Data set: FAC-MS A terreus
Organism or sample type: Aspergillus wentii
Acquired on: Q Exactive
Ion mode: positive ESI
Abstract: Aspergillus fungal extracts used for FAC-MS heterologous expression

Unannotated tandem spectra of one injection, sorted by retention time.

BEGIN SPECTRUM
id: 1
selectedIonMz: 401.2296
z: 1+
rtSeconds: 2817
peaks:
1. 401.229:100
2. 384.252:2
3. 383.218:3
4. 342.211:1
5. 341.208:5
6. 323.197:2
7. 270.193:6
8. 269.189:39
9. 265.194:6
10. 241.158:1
11. 223.148:2
12. 209.132:3
13. 199.112:1
14. 195.117:6
15. 121.101:1
16. 119.049:2
17. 109.101:1
18. 105.070:2
19. 95.086:2
20. 93.070:1
21. 81.070:2
22. 69.070:1
END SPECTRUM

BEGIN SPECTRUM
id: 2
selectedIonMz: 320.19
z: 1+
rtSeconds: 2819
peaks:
1. 303.185:5
2. 302.183:45
3. 301.215:3
4. 301.179:100
5. 284.174:5
6. 283.169:9
7. 269.185:18
8. 268.182:42
9. 260.172:6
10. 259.169:17
11. 255.174:5
12. 254.162:7
13. 253.158:20
14. 242.162:12
15. 241.158:34
16. 231.138:3
17. 215.106:9
18. 189.091:3
END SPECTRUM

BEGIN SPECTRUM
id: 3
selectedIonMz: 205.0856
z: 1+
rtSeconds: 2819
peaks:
1. 177.079:5
2. 163.027:16
3. 150.026:7
4. 149.023:100
5. 145.017:13
6. 119.002:5
7. 100.991:3
8. 87.045:5
9. 57.071:8
10. 56.966:3
END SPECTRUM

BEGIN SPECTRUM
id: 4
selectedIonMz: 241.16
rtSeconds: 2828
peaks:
1. 241.158:54
2. 227.143:3
3. 209.092:6
4. 206.088:43
5. 201.102:5
6. 200.201:4
7. 199.111:7
8. 198.085:3
9. 197.083:100
10. 188.077:29
11. 185.132:4
12. 185.096:3
13. 179.099:3
14. 179.072:6
15. 171.117:3
16. 171.080:32
17. 162.044:9
18. 153.038:10
19. 116.986:3
20. 98.976:4
21. 95.086:4
22. 59.050:3
END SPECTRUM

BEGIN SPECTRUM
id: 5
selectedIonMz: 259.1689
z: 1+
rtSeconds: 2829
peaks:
1. 259.169:47
2. 241.158:7
3. 237.064:5
4. 227.106:3
5. 219.054:100
6. 214.075:5
7. 209.069:6
8. 208.120:10
9. 191.059:100
10. 189.091:14
11. 173.048:39
12. 172.952:6
13. 165.043:3
14. 154.941:8
15. 147.033:21
16. 129.022:4
END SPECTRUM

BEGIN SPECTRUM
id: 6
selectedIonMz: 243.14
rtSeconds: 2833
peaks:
1. 243.138:21
2. 225.127:5
3. 203.076:39
4. 203.059:11
5. 201.127:3
6. 197.132:11
7. 187.111:11
8. 175.081:9
9. 175.064:5
10. 174.099:10
11. 173.096:100
12. 95.086:3
END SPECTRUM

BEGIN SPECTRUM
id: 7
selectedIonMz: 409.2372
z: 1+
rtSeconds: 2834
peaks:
1. 249.163:49
2. 239.179:54
3. 237.163:53
4. 225.163:64
5. 223.148:66
6. 211.148:90
7. 209.132:81
8. 197.132:81
9. 195.116:53
10. 185.132:54
11. 183.116:100
12. 171.116:82
13. 159.117:65
14. 157.101:67
15. 133.101:49
16. 119.049:51
17. 107.086:73
18. 105.070:75
19. 93.070:57
20. 91.055:61
21. 81.070:72
22. 79.055:54
END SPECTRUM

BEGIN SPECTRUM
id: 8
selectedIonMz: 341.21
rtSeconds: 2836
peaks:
1. 341.209:61
2. 323.199:100
3. 305.189:41
4. 277.194:50
5. 267.137:51
6. 263.179:53
7. 249.127:54
8. 247.051:56
9. 237.163:53
10. 225.163:47
11. 225.127:56
12. 223.148:58
13. 207.116:55
14. 197.132:54
15. 187.148:64
16. 185.132:48
17. 183.116:46
18. 171.116:46
19. 111.081:54
20. 109.101:61
21. 95.086:49
22. 81.070:62
END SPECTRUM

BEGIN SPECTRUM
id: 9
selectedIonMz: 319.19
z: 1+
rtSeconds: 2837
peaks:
1. 319.189:5
2. 302.183:16
3. 301.179:100
4. 284.176:3
5. 283.169:9
6. 269.185:7
7. 268.182:41
8. 259.169:18
9. 255.174:8
10. 253.158:17
11. 242.162:4
12. 241.158:30
13. 215.106:6
14. 213.163:3
15. 189.091:5
END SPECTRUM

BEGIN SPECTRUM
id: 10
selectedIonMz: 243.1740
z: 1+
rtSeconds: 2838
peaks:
1. 243.174:86
2. 225.127:3
3. 221.069:4
4. 203.076:31
5. 203.059:14
6. 197.132:7
7. 187.111:10
8. 175.081:7
9. 175.064:8
10. 174.099:10
11. 173.096:100
12. 84.960:4
END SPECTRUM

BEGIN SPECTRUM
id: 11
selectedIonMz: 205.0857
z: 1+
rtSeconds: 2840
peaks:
1. 177.079:5
2. 163.027:20
3. 150.026:4
4. 149.023:100
5. 145.017:17
6. 119.002:6
7. 100.991:4
8. 87.044:5
9. 57.071:8
10. 56.965:4
END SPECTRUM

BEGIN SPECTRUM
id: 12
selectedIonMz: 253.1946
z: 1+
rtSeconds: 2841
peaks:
1. 253.194:32
2. 225.127:3
3. 223.111:3
4. 207.116:5
5. 197.132:11
6. 184.120:13
7. 183.116:100
8. 169.101:4
9. 109.101:5
10. 95.086:4
11. 81.070:4
END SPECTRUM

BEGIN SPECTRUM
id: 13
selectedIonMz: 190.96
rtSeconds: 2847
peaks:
1. 150.026:8
2. 149.931:98
3. 149.023:67
4. 128.019:25
5. 110.009:17
6. 108.904:100
7. 59.050:7
END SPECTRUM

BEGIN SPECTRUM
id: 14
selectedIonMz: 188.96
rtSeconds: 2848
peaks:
1. 149.023:29
2. 147.931:99
3. 147.050:5
4. 106.905:100
END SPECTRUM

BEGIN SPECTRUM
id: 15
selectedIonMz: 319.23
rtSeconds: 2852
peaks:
1. 302.183:12
2. 301.216:11
3. 301.179:55
4. 284.176:6
5. 283.205:4
6. 283.169:8
7. 269.185:20
8. 269.154:3
9. 268.182:100
10. 267.174:4
11. 259.169:12
12. 255.210:7
13. 255.174:4
14. 254.162:7
15. 253.158:39
16. 241.158:16
17. 215.106:16
18. 189.091:5
19. 123.117:3
20. 109.101:3
21. 95.086:4
22. 81.070:3
END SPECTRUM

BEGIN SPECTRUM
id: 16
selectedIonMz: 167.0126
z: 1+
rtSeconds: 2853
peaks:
1. 146.086:14
2. 143.997:3
3. 125.986:16
4. 124.087:6
5. 121.101:3
6. 120.981:6
7. 111.021:8
8. 110.058:6
9. 107.086:4
10. 105.039:3
11. 102.990:4
12. 102.970:30
13. 102.022:7
14. 93.984:5
15. 84.960:100
16. 84.012:5
END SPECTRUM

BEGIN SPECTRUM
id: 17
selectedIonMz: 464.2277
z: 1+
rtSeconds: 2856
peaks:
1. 429.190:18
2. 416.179:14
3. 415.175:58
4. 411.180:4
5. 398.168:26
6. 397.164:100
7. 248.136:9
8. 247.132:65
9. 233.070:6
10. 207.065:5
11. 203.143:5
12. 195.138:8
13. 195.065:43
14. 183.117:10
15. 181.049:20
16. 163.039:12
17. 162.099:5
18. 161.096:47
19. 143.085:4
20. 133.101:7
21. 119.049:28
22. 81.070:5
END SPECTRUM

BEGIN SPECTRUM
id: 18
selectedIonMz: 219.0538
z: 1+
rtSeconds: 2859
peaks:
1. 219.054:22
2. 209.069:8
3. 201.163:3
4. 201.127:4
5. 192.062:6
6. 191.059:100
7. 175.081:7
8. 173.132:4
9. 173.048:38
10. 172.952:9
11. 170.041:5
12. 165.043:9
13. 154.941:12
14. 147.033:49
15. 129.022:10
16. 119.085:4
17. 103.007:8
18. 89.060:8
19. 56.965:4
END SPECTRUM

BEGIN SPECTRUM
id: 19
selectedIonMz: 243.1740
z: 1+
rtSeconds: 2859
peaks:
1. 243.174:92
2. 225.164:3
3. 221.069:7
4. 215.143:5
5. 203.076:34
6. 203.059:26
7. 201.127:3
8. 193.074:3
9. 187.111:10
10. 175.081:9
11. 175.064:14
12. 174.099:10
13. 173.096:100
14. 95.086:6
15. 84.960:8
16. 81.070:4
END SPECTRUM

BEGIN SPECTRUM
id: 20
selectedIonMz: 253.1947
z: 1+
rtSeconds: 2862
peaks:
1. 253.195:33
2. 197.132:11
3. 184.120:12
4. 183.117:100
END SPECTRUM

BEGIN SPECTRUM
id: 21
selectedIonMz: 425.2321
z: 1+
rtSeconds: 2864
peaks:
1. 237.163:51
2. 227.179:71
3. 225.163:57
4. 223.148:52
5. 211.148:72
6. 209.132:47
7. 197.132:53
8. 195.117:48
9. 185.096:55
10. 183.117:63
11. 171.116:95
12. 169.101:48
13. 159.116:61
14. 157.101:59
15. 133.065:100
16. 131.049:69
17. 107.049:88
18. 105.070:93
19. 95.086:45
20. 91.055:57
21. 81.070:53
22. 79.055:61
END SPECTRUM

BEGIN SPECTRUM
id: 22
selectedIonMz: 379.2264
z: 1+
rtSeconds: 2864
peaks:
1. 299.200:44
2. 275.179:42
3. 261.164:57
4. 255.174:60
5. 237.163:61
6. 235.148:45
7. 225.164:49
8. 224.156:47
9. 223.148:64
10. 221.132:43
11. 211.148:48
12. 209.132:56
13. 207.117:40
14. 197.132:43
15. 183.117:70
16. 171.117:56
17. 169.101:48
18. 133.065:100
19. 119.049:54
20. 105.070:84
21. 91.055:43
22. 79.055:48
END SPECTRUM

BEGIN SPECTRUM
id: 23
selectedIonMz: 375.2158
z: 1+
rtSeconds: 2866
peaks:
1. 315.195:45
2. 269.189:62
3. 253.194:95
4. 251.179:67
5. 245.117:43
6. 225.163:63
7. 223.148:41
8. 211.148:71
9. 209.132:42
10. 201.127:47
11. 197.132:43
12. 183.117:100
13. 171.116:42
14. 159.116:64
15. 157.101:48
16. 147.117:40
17. 145.101:43
18. 121.101:39
19. 107.086:45
20. 95.086:64
21. 83.086:44
22. 81.070:52
END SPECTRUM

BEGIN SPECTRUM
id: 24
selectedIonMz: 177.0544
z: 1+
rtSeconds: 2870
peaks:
1. 150.026:7
2. 149.023:100
3. 135.101:8
4. 117.091:4
5. 89.060:15
6. 73.065:32
7. 59.050:4
END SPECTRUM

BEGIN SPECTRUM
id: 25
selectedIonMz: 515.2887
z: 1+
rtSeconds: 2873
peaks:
1. 498.282:4
2. 497.278:17
3. 381.194:11
4. 363.183:12
5. 214.075:6
6. 209.069:7
7. 192.062:6
8. 191.059:100
9. 173.048:43
10. 165.043:4
11. 147.033:22
12. 129.022:5
13. 103.007:3
14. 70.066:4
END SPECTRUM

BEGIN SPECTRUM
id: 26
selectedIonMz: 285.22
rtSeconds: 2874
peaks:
1. 268.177:19
2. 267.174:100
3. 257.189:16
4. 249.163:8
5. 244.177:7
6. 243.174:42
7. 242.161:7
8. 241.158:38
9. 239.179:9
10. 229.122:6
11. 225.163:12
12. 225.127:10
13. 215.143:15
14. 215.106:23
15. 211.111:11
16. 199.111:7
17. 197.096:33
18. 187.111:14
19. 185.096:13
20. 172.083:6
21. 171.080:55
22. 147.080:9
END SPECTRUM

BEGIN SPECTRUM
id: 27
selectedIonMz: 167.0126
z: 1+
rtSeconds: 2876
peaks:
1. 149.096:3
2. 146.086:15
3. 143.997:4
4. 125.986:17
5. 124.087:6
6. 121.101:3
7. 120.981:7
8. 111.021:8
9. 110.058:5
10. 107.086:4
11. 102.990:6
12. 102.971:29
13. 102.022:7
14. 93.984:6
15. 84.960:100
16. 84.012:5
END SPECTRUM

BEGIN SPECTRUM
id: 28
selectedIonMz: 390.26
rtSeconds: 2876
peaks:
1. 359.075:4
2. 286.187:11
3. 285.184:65
4. 268.177:9
5. 267.174:51
6. 249.163:6
7. 244.177:3
8. 243.174:20
9. 241.194:3
10. 239.179:7
11. 225.163:7
12. 223.147:3
13. 209.132:3
14. 183.117:4
15. 171.117:3
16. 157.101:3
17. 149.023:100
18. 147.080:4
19. 105.070:4
20. 71.086:6
21. 57.071:3
END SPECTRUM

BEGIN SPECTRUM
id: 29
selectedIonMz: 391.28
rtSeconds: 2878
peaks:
1. 286.187:9
2. 285.184:19
3. 268.177:8
4. 267.174:16
5. 249.163:3
6. 243.174:7
7. 225.163:4
8. 150.026:6
9. 149.023:100
10. 105.070:3
11. 71.086:6
12. 57.071:4
END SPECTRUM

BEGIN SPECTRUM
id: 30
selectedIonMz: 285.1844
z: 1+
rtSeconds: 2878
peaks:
1. 285.184:59
2. 268.177:20
3. 267.174:100
4. 257.189:13
5. 249.163:9
6. 244.177:7
7. 243.174:41
8. 242.161:6
9. 241.158:38
10. 239.179:9
11. 229.122:6
12. 225.163:11
13. 225.127:10
14. 215.143:15
15. 215.106:18
16. 211.111:11
17. 199.111:6
18. 197.096:34
19. 187.111:14
20. 185.096:15
21. 171.080:55
22. 147.080:8
END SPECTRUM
